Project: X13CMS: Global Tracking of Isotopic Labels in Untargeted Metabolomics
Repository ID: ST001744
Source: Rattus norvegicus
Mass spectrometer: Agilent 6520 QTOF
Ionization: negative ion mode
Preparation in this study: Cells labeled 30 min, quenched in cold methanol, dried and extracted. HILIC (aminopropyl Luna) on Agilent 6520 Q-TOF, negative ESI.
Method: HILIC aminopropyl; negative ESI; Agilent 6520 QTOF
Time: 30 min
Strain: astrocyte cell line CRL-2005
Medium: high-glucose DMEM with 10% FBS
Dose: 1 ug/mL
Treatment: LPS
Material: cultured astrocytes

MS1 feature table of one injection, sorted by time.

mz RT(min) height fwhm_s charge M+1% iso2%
720.954 17.96 3.6e3 55 - - -
1064.923 17.96 2.7e3 17 - - -
1083.918 17.96 2.6e3 8 - - -
1358.901 17.96 2.6e3 17 - - -
872.452 17.96 2.5e3 33 - - -
1452.886 17.96 2.5e3 9 - - -
867.490 17.96 2.4e3 9 - - -
885.467 17.98 3.3e3 53 - - -
900.923 17.98 3.0e3 26 - - -
1088.940 17.98 2.9e3 10 - - -
1282.917 17.98 2.8e3 11 - - -
1246.897 17.98 2.6e3 25 - - -
762.941 17.98 2.6e3 10 - - -
962.963 17.98 2.6e3 12 - - -
1044.946 17.98 2.5e3 25 - - -
1272.913 17.98 2.4e3 24 - - -
1190.911 17.98 2.4e3 15 - - -
954.454 17.98 2.3e3 20 - - -
972.906 18.00 6.0e3 60 - - -
784.981 18.00 3.8e3 17 - - -
1012.906 18.00 3.1e3 46 - - -
818.924 18.00 3.0e3 34 - - -
859.926 18.00 2.9e3 45 - - -
1049.956 18.00 2.5e3 7 - - -
995.451 18.00 2.3e3 22 - - -
1041.890 18.00 2.2e3 8 - - -
692.056 18.01 9.0e3 8 - - -
749.948 18.01 7.0e3 36 - - -
942.926 18.01 4.2e3 56 1 90 -
907.979 18.01 3.0e3 8 - - -
1171.934 18.01 2.6e3 8 - - -
1428.880 18.01 2.5e3 8 - - -
696.925 18.01 2.5e3 33 - - -
1359.876 18.01 2.3e3 8 - - -
1317.880 18.01 2.3e3 8 - - -
1234.878 18.01 2.2e3 9 - - -
819.920 18.03 4.2e3 53 - - -
799.005 18.03 4.1e3 14 - - -
585.946 18.03 4.0e3 28 - - -
791.935 18.03 3.3e3 56 - - -
1276.869 18.03 3.2e3 17 - - -
1259.895 18.03 2.9e3 13 - - -
857.987 18.03 2.8e3 8 - - -
777.925 18.03 2.8e3 30 - - -
1264.926 18.03 2.7e3 8 - - -
831.452 18.03 2.7e3 37 - - -
1371.881 18.03 2.5e3 10 - - -
1107.431 18.03 2.5e3 22 - - -
1335.906 18.03 2.5e3 7 - - -
1252.879 18.03 2.3e3 11 - - -
761.457 18.03 2.3e3 9 - - -
1275.878 18.03 2.2e3 13 1 125 -
984.970 18.04 5.5e3 17 - - -
1054.908 18.04 5.2e3 57 - - -
775.994 18.04 3.4e3 22 - - -
1134.911 18.04 3.3e3 51 - - -
913.450 18.04 3.2e3 26 - - -
834.949 18.04 2.8e3 43 - - -
1066.432 18.04 2.6e3 27 - - -
984.431 18.04 2.6e3 35 - - -
892.909 18.04 2.5e3 21 - - -
1248.883 18.04 2.5e3 10 - - -
736.918 18.04 2.4e3 20 - - -
1464.876 18.04 2.2e3 6 - - -
1052.910 18.06 4.6e3 63 1 75 -
708.936 18.06 3.2e3 50 - - -
931.905 18.06 3.1e3 47 - - -
914.449 18.06 3.1e3 49 - - -
982.928 18.06 2.7e3 36 - - -
1229.902 18.06 2.7e3 13 - - -
943.432 18.06 2.6e3 35 - - -
1025.430 18.06 2.6e3 36 2 137 -
844.455 18.06 2.6e3 16 - - -
1316.867 18.06 2.4e3 9 - - -
1117.923 18.06 2.3e3 5 - - -
751.969 18.07 3.8e3 12 - - -
873.938 18.07 3.6e3 61 - - -
1030.866 18.07 3.2e3 8 - - -
1124.945 18.07 3.0e3 15 - - -
503.943 18.07 2.9e3 22 - - -
1094.904 18.07 2.8e3 44 - - -
978.955 18.07 2.7e3 11 - - -
1277.877 18.07 2.7e3 11 - - -
755.960 18.07 2.6e3 7 - - -
1137.910 18.07 2.5e3 27 - - -
791.447 18.07 2.5e3 22 - - -
970.907 18.09 4.5e3 59 - - -
833.959 18.09 3.8e3 47 - - -
766.900 18.09 3.3e3 38 - - -
1135.912 18.09 3.3e3 54 - - -
832.448 18.09 3.1e3 41 - - -
1176.900 18.09 2.9e3 23 - - -
1000.886 18.09 2.8e3 22 - - -
1247.890 18.09 2.6e3 26 - - -
1205.894 18.09 2.3e3 23 - - -
1148.427 18.09 2.3e3 11 - - -
1323.898 18.09 2.3e3 8 - - -
707.933 18.09 2.2e3 11 - - -
94.979 18.09 2.2e3 4 - - -
1112.869 18.11 3.5e3 11 - - -
